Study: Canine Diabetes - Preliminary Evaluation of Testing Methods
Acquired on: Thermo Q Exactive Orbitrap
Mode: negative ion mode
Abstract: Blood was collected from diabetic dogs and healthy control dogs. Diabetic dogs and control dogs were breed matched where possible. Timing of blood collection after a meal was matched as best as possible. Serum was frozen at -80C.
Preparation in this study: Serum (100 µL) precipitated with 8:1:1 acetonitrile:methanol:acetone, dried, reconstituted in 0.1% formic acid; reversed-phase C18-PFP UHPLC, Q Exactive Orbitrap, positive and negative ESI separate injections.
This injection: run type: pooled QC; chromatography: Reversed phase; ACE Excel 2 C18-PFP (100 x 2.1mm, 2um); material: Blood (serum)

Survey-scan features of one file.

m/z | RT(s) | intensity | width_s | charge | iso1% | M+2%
503.133 | 650 | 1.1e5 | 4 | 1 | 27 | -
370.156 | 650 | 1.6e5 | 4 | - | - | -
497.276 | 650 | 1.3e5 | 2 | - | - | -
169.087 | 650 | 1.1e5 | 3 | 1 | 15 | -
121.052 | 651 | 1.3e5 | 8 | - | - | -
417.213 | 651 | 1.1e5 | 2 | 1 | 24 | -
301.166 | 651 | 5.6e5 | 2 | 1 | 16 | -
381.153 | 652 | 4.9e5 | 2 | 1 | 22 | -
313.119 | 652 | 1.0e5 | 2 | 1 | 28 | -
204.066 | 652 | 3.1e5 | 2 | 1 | 15 | -
229.144 | 652 | 2.7e5 | 3 | - | - | -
285.170 | 652 | 9.9e4 | 3 | - | - | -
620.287 | 652 | 1.1e5 | 2 | 1 | 30 | -
333.145 | 653 | 3.0e5 | 2 | 1 | 20 | -
303.135 | 653 | 2.8e5 | 2 | 1 | 24 | -
229.062 | 653 | 1.5e5 | 2 | - | - | -
314.184 | 653 | 1.0e5 | 3 | - | - | -
403.197 | 653 | 1.0e5 | 3 | - | - | -
288.098 | 653 | 7.0e5 | 3 | 1 | 13 | 36
360.098 | 653 | 5.6e5 | 3 | 1 | 16 | -
276.145 | 653 | 4.6e5 | 2 | 1 | 13 | -
315.117 | 653 | 3.9e5 | 3 | - | - | -
251.129 | 653 | 2.9e5 | 2 | 1 | 17 | -
157.064 | 653 | 2.1e5 | 2 | - | - | -
461.287 | 653 | 6.0e5 | 2 | 1 | 21 | 5
84.081 | 653 | 1.9e5 | 2 | - | - | -
326.128 | 653 | 1.8e5 | 2 | 1 | 18 | -
266.116 | 653 | 1.8e5 | 2 | - | - | -
376.070 | 653 | 1.3e5 | 3 | - | - | -
199.097 | 653 | 7.4e5 | 2 | 1 | 14 | -
366.114 | 653 | 5.5e5 | 3 | - | - | -
341.158 | 653 | 1.9e5 | 3 | - | - | -
428.085 | 653 | 1.4e5 | 3 | - | - | -
551.256 | 653 | 1.2e5 | 2 | 1 | 33 | -
187.134 | 655 | 1.9e5 | 2 | 1 | 12 | -
85.004 | 656 | 6.2e5 | 139 | - | - | -
331.176 | 656 | 1.6e5 | 2 | 1 | 21 | -
448.307 | 656 | 1.1e5 | 2 | 1 | 29 | -
88.988 | 657 | 4.8e5 | 9 | - | - | -
92.007 | 657 | 2.7e5 | 322 | - | - | -
